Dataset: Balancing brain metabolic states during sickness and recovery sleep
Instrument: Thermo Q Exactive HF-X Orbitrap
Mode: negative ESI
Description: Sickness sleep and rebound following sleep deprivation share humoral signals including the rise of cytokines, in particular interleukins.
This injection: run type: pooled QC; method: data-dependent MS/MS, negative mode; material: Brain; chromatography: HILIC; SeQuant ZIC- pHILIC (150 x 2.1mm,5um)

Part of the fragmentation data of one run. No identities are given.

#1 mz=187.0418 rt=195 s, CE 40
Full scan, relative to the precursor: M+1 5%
71.0138 ... 30 / 115.0207 ... 651 / 187.0418 ... 999

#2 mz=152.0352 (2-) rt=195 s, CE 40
52.0186 ... 18 / 54.0490 ... 17 / 60.3016 ... 15 / 74.0246 ... 41 / 80.9650 ... 20 / 122.0374 ... 280 / 137.0193 ... 81 / 152.0349 ... 999 / 235.6734 ... 18 / 242.6609 ... 15

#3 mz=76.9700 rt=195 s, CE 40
59.9671 ... 17 / 59.9851 ... 33 / 61.9637 ... 6 / 76.9700 ... 999

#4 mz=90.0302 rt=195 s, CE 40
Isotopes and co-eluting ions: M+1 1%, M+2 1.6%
71.0060 ... 9 / 72.0170 ... 23 / 88.0124 ... 18 / 90.0277 ... 999

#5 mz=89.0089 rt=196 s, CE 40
69.6909 ... 346 / 71.0137 ... 999 / 87.0087 ... 782

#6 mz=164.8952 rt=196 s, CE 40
74.9907 ... 96 / 78.9590 ... 30 / 91.0218 ... 39 / 93.0341 ... 29 / 121.0294 ... 391 / 147.8925 ... 65 / 149.0094 ... 936 / 164.8955 ... 999

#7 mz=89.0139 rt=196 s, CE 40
71.0138 ... 999 / 87.0087 ... 699

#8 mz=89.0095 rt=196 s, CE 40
236.4053 ... 903 / 255.2052 ... 991 / 277.0409 ... 834 / 502.2966 ... 872 / 2759.8625 ... 999

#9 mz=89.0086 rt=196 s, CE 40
71.0138 ... 999 / 87.0087 ... 893

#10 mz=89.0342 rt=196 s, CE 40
71.0138 ... 999 / 87.0088 ... 709

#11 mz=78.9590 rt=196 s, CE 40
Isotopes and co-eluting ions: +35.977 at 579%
55.6649 ... 10 / 78.9590 ... 999

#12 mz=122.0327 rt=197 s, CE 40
69.0174 ... 165 / 78.9590 ... 286 / 79.9568 ... 221 / 94.0299 ... 560 / 94.0380 ... 603 / 122.0343 ... 999

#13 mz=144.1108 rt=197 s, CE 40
83.0503 ... 42 / 99.9258 ... 999 / 100.9256 ... 67 / 101.0605 ... 34 / 144.1111 ... 352

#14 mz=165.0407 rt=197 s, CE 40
74.9907 ... 63 / 79.9573 ... 999 / 80.9652 ... 94 / 91.0222 ... 35 / 106.9806 ... 125 / 121.0294 ... 280 / 124.0071 ... 47 / 147.8929 ... 50 / 149.0094 ... 792 / 165.0415 ... 176

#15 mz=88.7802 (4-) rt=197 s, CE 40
54.2960 ... 342 / 71.0136 ... 999 / 87.0084 ... 505 / 94.3513 ... 346 / 177.0094 ... 365 / 212.4430 ... 417 / 230.0713 ... 380 / 330.8171 ... 402

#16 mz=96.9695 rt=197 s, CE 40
76.9700 ... 36 / 78.9588 ... 999 / 78.9667 ... 418 / 96.9694 ... 172

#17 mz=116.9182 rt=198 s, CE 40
99.9257 ... 999

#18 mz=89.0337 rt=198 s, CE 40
71.0138 ... 999 / 87.0088 ... 726

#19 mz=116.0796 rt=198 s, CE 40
99.9257 ... 999

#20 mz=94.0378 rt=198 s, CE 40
66.0347 ... 96 / 75.9903 ... 31 / 76.9700 ... 908 / 94.0378 ... 999

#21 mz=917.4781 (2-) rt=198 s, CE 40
126.0553 ... 47 / 138.0554 ... 41 / 142.0505 ... 48 / 150.0562 ... 20 / 154.0505 ... 55 / 168.0668 ... 22 / 290.0882 ... 221 / 917.4799 ... 999 / 1358.5414 ... 19 / 1544.8539 ... 44

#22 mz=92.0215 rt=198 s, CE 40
59.9672 ... 63 / 60.9667 ... 69 / 65.0146 ... 64 / 74.9908 ... 269 / 75.9901 ... 999 / 75.9943 ... 165 / 92.0213 ... 112

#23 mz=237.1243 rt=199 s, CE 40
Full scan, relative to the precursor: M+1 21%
69.0266 ... 241 / 113.1240 ... 248 / 116.9282 ... 999 / 159.8941 ... 607 / 178.0842 ... 252 / 194.9057 ... 671

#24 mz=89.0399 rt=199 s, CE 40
61.8758 ... 298 / 70.4180 ... 308 / 71.0137 ... 999 / 73.3434 ... 322 / 83.1261 ... 322 / 87.0089 ... 896

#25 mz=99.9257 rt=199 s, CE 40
58.0295 ... 123 / 99.9257 ... 999

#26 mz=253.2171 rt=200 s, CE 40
98.9394 ... 34 / 253.2173 ... 999

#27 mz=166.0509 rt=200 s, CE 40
79.9573 ... 627 / 80.9651 ... 49 / 106.9808 ... 34 / 166.0541 ... 999

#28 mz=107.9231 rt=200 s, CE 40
99.9257 ... 999 / 100.9257 ... 78

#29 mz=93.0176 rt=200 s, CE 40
65.0396 ... 313 / 73.0115 ... 451 / 74.9907 ... 999 / 76.9877 ... 604

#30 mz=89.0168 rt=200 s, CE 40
59.8834 ... 395 / 71.0135 ... 999 / 76.2500 ... 483 / 80.8180 ... 472 / 87.0084 ... 822

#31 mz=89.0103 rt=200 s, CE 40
71.0138 ... 999 / 87.0087 ... 802

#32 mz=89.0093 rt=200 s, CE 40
71.0138 ... 999 / 87.0087 ... 930

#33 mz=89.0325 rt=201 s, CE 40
54.2617 ... 344 / 59.3532 ... 393 / 71.0138 ... 999 / 87.0085 ... 798

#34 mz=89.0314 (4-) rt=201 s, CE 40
57.3964 ... 550 / 58.3200 ... 520 / 59.2136 ... 520 / 66.2941 ... 551 / 69.8942 ... 579 / 71.0137 ... 843 / 87.0088 ... 999 / 111.5807 ... 546 / 296.0697 ... 540 / 314.5479 ... 547

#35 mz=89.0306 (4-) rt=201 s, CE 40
54.6570 ... 333 / 55.4678 ... 372 / 57.5103 ... 340 / 71.0138 ... 812 / 79.3833 ... 355 / 87.0087 ... 999 / 104.6713 ... 455 / 138.9543 ... 378 / 174.2475 ... 376 / 230.6720 ... 849

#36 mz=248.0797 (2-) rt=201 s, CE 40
50.3489 ... 29 / 51.4842 ... 31 / 56.5755 ... 31 / 79.9575 ... 55 / 111.6272 ... 29 / 176.9941 ... 92 / 184.0016 ... 764 / 184.5042 ... 98 / 248.0800 ... 999 / 456.3231 ... 33

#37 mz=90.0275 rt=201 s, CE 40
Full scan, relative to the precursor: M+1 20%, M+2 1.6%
51.4280 ... 13 / 53.1774 ... 12 / 58.4135 ... 13 / 63.0937 ... 14 / 65.7366 ... 12 / 66.7861 ... 15 / 72.0171 ... 28 / 79.2113 ... 14 / 87.2040 ... 16 / 90.0277 ... 999

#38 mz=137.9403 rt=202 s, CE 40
108.0216 ... 999 / 111.9374 ... 445 / 137.9405 ... 247

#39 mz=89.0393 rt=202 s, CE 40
71.0138 ... 933 / 85.9449 ... 611 / 87.0088 ... 999

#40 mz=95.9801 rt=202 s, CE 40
77.9695 ... 999 / 78.9590 ... 49 / 95.9801 ... 426

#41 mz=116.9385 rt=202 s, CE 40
99.9257 ... 999

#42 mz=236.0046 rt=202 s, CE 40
61.9882 ... 999 / 99.9259 ... 90 / 109.9418 ... 51 / 125.9285 ... 64 / 177.0915 ... 51 / 183.8643 ... 56 / 191.8487 ... 62 / 221.1502 ... 369 / 230.9633 ... 44

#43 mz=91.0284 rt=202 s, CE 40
59.9671 ... 52 / 74.9907 ... 999 / 91.0285 ... 215

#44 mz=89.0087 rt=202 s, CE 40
67.5204 ... 362 / 71.0139 ... 999 / 87.0088 ... 547

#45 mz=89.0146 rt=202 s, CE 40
64.0689 ... 365 / 65.9191 ... 402 / 67.9921 ... 424 / 71.0138 ... 999 / 87.0086 ... 765

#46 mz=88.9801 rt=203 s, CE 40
71.0138 ... 999 / 87.0087 ... 824

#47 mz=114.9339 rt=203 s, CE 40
71.0136 ... 10 / 71.0502 ... 48 / 85.0197 ... 8 / 97.9312 ... 200 / 114.9343 ... 999

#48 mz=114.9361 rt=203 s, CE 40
71.0136 ... 9 / 71.0502 ... 44 / 97.9313 ... 201 / 114.9344 ... 999

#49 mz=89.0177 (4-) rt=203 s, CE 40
51.7434 ... 368 / 53.2111 ... 398 / 70.3929 ... 395 / 71.0138 ... 883 / 87.0086 ... 999 / 154.2864 ... 373 / 162.5035 ... 403 / 165.1911 ... 401 / 233.4244 ... 605 / 267.1484 ... 434

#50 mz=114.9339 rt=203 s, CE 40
71.0138 ... 12 / 71.0502 ... 46 / 97.0297 ... 6 / 97.9312 ... 191 / 114.9343 ... 999

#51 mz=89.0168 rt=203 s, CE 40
71.0138 ... 999 / 82.9239 ... 312 / 87.0086 ... 736

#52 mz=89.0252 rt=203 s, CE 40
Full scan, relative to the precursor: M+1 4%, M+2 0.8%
59.9671 ... 51 / 74.9907 ... 999

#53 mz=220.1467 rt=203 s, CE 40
55.0362 ... 11 / 88.0402 ... 17 / 90.0445 ... 14 / 118.9260 ... 13 / 134.0692 ... 13 / 148.0527 ... 63 / 148.9908 ... 21 / 202.8512 ... 22 / 205.1233 ... 275 / 220.1468 ... 999

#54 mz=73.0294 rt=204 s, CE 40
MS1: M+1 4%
55.0702 ... 5 / 73.0294 ... 999

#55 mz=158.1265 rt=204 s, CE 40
80.9652 ... 30 / 82.9607 ... 22 / 115.0762 ... 22 / 141.8901 ... 43 / 158.1268 ... 999

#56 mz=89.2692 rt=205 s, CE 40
52.4849 ... 519 / 56.4615 ... 502 / 58.1085 ... 516 / 61.2772 ... 490 / 62.1444 ... 467 / 71.0137 ... 911 / 87.0086 ... 999

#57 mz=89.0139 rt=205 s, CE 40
62.1506 ... 441 / 63.2766 ... 515 / 71.0137 ... 999

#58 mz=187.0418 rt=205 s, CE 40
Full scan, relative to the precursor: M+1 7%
71.0139 ... 26 / 115.0207 ... 676 / 187.0419 ... 999

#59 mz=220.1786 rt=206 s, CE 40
55.0364 ... 13 / 88.0404 ... 14 / 90.0442 ... 14 / 117.9284 ... 18 / 148.0524 ... 72 / 148.0865 ... 19 / 165.2134 ... 12 / 202.8513 ... 17 / 205.1233 ... 370 / 220.1786 ... 999

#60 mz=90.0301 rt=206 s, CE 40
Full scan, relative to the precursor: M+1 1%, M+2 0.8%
65.9180 ... 12 / 72.0173 ... 37 / 88.0124 ... 19 / 90.0277 ... 999

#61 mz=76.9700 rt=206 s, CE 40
59.9671 ... 19 / 59.9851 ... 31 / 61.9642 ... 6 / 76.9700 ... 999

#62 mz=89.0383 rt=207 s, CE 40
70.0218 ... 355 / 71.0136 ... 999 / 87.0084 ... 373

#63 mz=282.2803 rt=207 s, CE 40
116.1113 ... 55 / 232.7540 ... 49 / 282.2804 ... 999

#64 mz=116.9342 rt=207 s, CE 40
99.9257 ... 999

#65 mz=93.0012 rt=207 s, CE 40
65.0395 ... 293 / 73.0114 ... 317 / 74.9907 ... 999 / 76.9876 ... 647 / 93.0013 ... 523

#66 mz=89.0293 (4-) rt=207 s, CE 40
66.9615 ... 402 / 71.0136 ... 999 / 79.6131 ... 455 / 82.4693 ... 384 / 87.0088 ... 697 / 135.2230 ... 407 / 230.4810 ... 808 / 237.6622 ... 420 / 304.2678 ... 599 / 347.4930 ... 501

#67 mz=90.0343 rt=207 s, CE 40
64.5340 ... 457 / 72.0172 ... 999

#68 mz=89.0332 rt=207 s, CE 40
65.9967 ... 425 / 71.0138 ... 994 / 87.0088 ... 999

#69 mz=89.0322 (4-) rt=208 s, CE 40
71.0139 ... 999 / 87.0088 ... 824

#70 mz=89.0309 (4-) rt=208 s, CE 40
71.0138 ... 999 / 87.0088 ... 797

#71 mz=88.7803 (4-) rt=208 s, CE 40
58.9311 ... 349 / 71.0139 ... 999 / 73.8466 ... 406 / 79.9727 ... 322 / 87.0086 ... 748 / 91.4854 ... 417 / 203.3987 ... 404 / 233.7412 ... 406 / 250.1993 ... 456 / 300.7359 ... 471

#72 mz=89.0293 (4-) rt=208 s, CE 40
52.2739 ... 405 / 67.8459 ... 483 / 71.0139 ... 999 / 87.0086 ... 751 / 103.3525 ... 418 / 115.0916 ... 479 / 134.6342 ... 406 / 270.4085 ... 451

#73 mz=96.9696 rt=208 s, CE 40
76.9701 ... 44 / 78.9589 ... 999 / 78.9668 ... 387 / 96.9695 ... 167

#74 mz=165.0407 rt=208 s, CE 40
74.9906 ... 46 / 78.9589 ... 40 / 79.9573 ... 999 / 80.9650 ... 79 / 91.0218 ... 39 / 121.0294 ... 312 / 147.8929 ... 49 / 149.0094 ... 724 / 165.0407 ... 147

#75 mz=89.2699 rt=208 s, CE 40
58.7283 ... 658 / 62.3962 ... 737 / 67.2140 ... 714 / 71.0139 ... 999 / 86.6377 ... 714

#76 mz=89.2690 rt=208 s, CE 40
71.0139 ... 999 / 87.0084 ... 704

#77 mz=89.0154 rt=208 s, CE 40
71.0137 ... 999 / 76.7473 ... 267 / 87.0088 ... 497

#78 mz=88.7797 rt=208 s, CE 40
66.8192 ... 444 / 68.5551 ... 383 / 69.5307 ... 367 / 71.0137 ... 999 / 75.6915 ... 414 / 87.0087 ... 461

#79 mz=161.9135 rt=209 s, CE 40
115.9206 ... 999 / 161.9136 ... 164

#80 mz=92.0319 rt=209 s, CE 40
59.9670 ... 50 / 60.9664 ... 44 / 65.0142 ... 78 / 74.9907 ... 237 / 75.9902 ... 999 / 92.0316 ... 344

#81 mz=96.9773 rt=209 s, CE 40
76.9699 ... 37 / 78.9590 ... 999 / 78.9669 ... 403 / 96.9774 ... 178

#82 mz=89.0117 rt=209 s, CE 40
61.4546 ... 416 / 71.0139 ... 999 / 80.7019 ... 463 / 80.8462 ... 465 / 84.2430 ... 420 / 87.0087 ... 822

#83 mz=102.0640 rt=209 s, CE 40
59.0136 ... 141 / 61.9884 ... 97 / 73.0295 ... 760 / 102.0641 ... 999

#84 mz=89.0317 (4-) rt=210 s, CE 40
50.5362 ... 307 / 59.3906 ... 345 / 62.7675 ... 365 / 69.3578 ... 385 / 71.0139 ... 851 / 72.4902 ... 420 / 85.3802 ... 384 / 87.0085 ... 999 / 198.8074 ... 392 / 289.4011 ... 362

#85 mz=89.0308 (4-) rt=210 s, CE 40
50.4227 ... 311 / 62.3643 ... 317 / 71.0139 ... 999 / 87.0089 ... 625 / 101.6138 ... 319 / 123.0572 ... 360 / 153.1180 ... 308 / 228.9711 ... 334 / 292.4222 ... 332 / 350.7322 ... 317

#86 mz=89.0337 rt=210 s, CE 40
71.0138 ... 999

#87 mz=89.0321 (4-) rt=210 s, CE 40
71.0139 ... 999 / 87.0088 ... 765

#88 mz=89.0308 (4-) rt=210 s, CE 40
71.0139 ... 999 / 87.0088 ... 895

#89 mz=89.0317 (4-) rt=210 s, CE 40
71.0138 ... 999 / 87.0088 ... 642

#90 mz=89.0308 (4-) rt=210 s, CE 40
71.0138 ... 999 / 87.0088 ... 770

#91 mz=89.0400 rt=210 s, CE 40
71.0137 ... 999 / 72.9931 ... 430 / 87.0090 ... 571

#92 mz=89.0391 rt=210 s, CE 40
71.0137 ... 999 / 87.0089 ... 957

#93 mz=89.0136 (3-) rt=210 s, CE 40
71.0138 ... 999 / 87.0088 ... 712

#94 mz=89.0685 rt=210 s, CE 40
71.0138 ... 999 / 87.0088 ... 708

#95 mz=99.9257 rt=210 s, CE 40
58.0297 ... 135 / 99.9257 ... 999

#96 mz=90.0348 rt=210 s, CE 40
50.9363 ... 292 / 51.9066 ... 345 / 72.0171 ... 999 / 88.0118 ... 405

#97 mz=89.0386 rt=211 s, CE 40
71.0138 ... 999 / 87.0087 ... 784

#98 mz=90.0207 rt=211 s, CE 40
53.9642 ... 321 / 72.0172 ... 845 / 88.0120 ... 999

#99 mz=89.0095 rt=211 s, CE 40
71.0138 ... 999 / 87.0088 ... 836

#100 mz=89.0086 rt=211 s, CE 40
71.0138 ... 999 / 87.0082 ... 318
